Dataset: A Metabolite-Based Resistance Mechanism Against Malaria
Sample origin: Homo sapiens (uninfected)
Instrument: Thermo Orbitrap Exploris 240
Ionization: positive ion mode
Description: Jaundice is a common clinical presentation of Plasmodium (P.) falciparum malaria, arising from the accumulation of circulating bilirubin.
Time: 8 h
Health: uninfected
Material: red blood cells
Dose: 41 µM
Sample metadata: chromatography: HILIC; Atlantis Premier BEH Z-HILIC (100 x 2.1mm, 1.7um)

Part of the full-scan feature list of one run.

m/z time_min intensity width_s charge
797.369 11.80 9.8e4 15 -
840.998 11.80 6.7e4 19 -
199.641 11.80 6.4e4 11 -
89.313 11.80 6.2e4 11 -
118.086 11.81 4.2e5 6 -
358.246 11.81 4.0e5 14 -
194.117 11.81 3.9e5 22 -
179.627 11.81 1.2e5 13 -
408.991 11.81 8.1e4 21 -
349.039 11.81 6.1e4 5 -
393.017 11.83 1.6e5 19 -
292.096 11.83 1.3e5 6 -
428.027 11.83 9.6e4 20 -
490.250 11.83 8.4e4 9 -
303.068 11.83 7.2e4 7 -
357.238 11.84 2.3e5 12 1
841.111 11.84 1.9e5 6 3
503.179 11.84 9.7e4 9 -
890.529 11.84 8.6e4 9 -
357.230 11.84 7.0e4 17 -
719.082 11.86 2.4e5 13 1
428.286 11.86 2.3e5 12 1
697.100 11.88 6.3e5 11 1
387.010 11.88 2.6e5 17 -
350.051 11.88 1.2e5 14 -
520.038 11.88 7.3e4 8 -
759.502 11.88 6.8e4 5 -
137.045 11.89 6.4e5 16 1
482.091 11.89 4.4e5 8 1
100.112 11.89 1.7e5 349 -
890.823 11.89 1.5e5 14 -
138.058 11.89 1.4e5 7 -
374.301 11.89 1.1e5 29 -
232.961 11.89 9.7e4 9 -
88.039 11.89 9.4e4 6 -
273.988 11.89 9.0e4 10 -
486.104 11.89 8.7e4 7 -
843.610 11.89 7.9e4 11 -
432.056 11.89 6.3e4 7 -
132.076 11.89 6.1e4 12 -
852.305 11.91 8.9e4 12 -
394.112 11.91 7.5e4 15 -
841.054 11.94 8.2e4 8 2
115.123 11.95 3.4e5 164 -
336.140 11.95 1.9e5 7 -
249.108 11.97 1.7e5 7 -
796.841 11.97 6.8e4 5 -
335.063 11.98 1.3e5 35 -
796.895 11.98 1.2e5 6 -
757.250 12.00 7.7e4 6 -
757.401 12.00 6.1e4 18 -
175.144 12.08 4.7e5 7 1
504.123 12.08 1.4e5 9 1
425.196 12.08 8.0e4 30 -
110.071 12.09 2.0e5 9 -
157.073 12.09 7.5e4 6 -
261.013 12.09 6.5e4 10 -
115.088 12.11 2.0e5 9 -
254.993 12.11 1.3e5 9 -
258.001 12.11 1.1e5 11 -
274.103 12.11 1.0e5 6 -
161.093 12.11 9.4e4 8 -
184.078 12.11 9.1e4 8 -
441.191 12.11 8.3e4 9 -
200.040 12.11 8.1e4 10 -
146.165 12.12 4.7e5 55 1
178.058 12.12 2.0e5 9 -
260.196 12.12 6.5e4 7 -
796.947 12.14 1.2e5 6 -
194.117 12.15 3.7e5 10 -
74.097 12.18 3.5e5 5 -
799.211 12.20 9.3e4 6 -
757.451 12.20 8.3e4 16 -
130.086 12.22 1.9e5 14 -
841.666 12.22 1.2e5 7 -
799.367 12.22 7.2e4 11 -
759.351 12.22 6.5e4 6 -
757.100 12.23 1.0e5 6 -
721.382 12.23 6.0e4 8 -
73.791 12.26 6.9e4 6 -
656.881 12.26 6.5e4 18 -
797.369 12.29 1.0e5 9 -
686.097 12.31 3.7e5 7 1
73.791 12.31 1.8e5 6 -
657.373 12.31 8.7e4 15 2
796.842 12.31 8.1e4 6 -
893.174 12.31 8.1e4 6 -
194.117 12.32 3.7e5 12 -
891.059 12.32 1.0e5 15 -
702.071 12.32 6.7e4 7 -
708.079 12.32 6.7e4 8 -
263.052 12.34 1.1e5 15 -
893.057 12.34 6.8e4 8 -
72.081 12.37 2.5e5 206 -
891.176 12.37 9.0e4 5 -
799.211 12.40 9.5e4 7 -
890.410 12.40 8.7e4 6 -
891.235 12.40 6.6e4 13 -
243.140 12.42 8.4e4 10 -
799.370 12.42 7.7e4 6 -
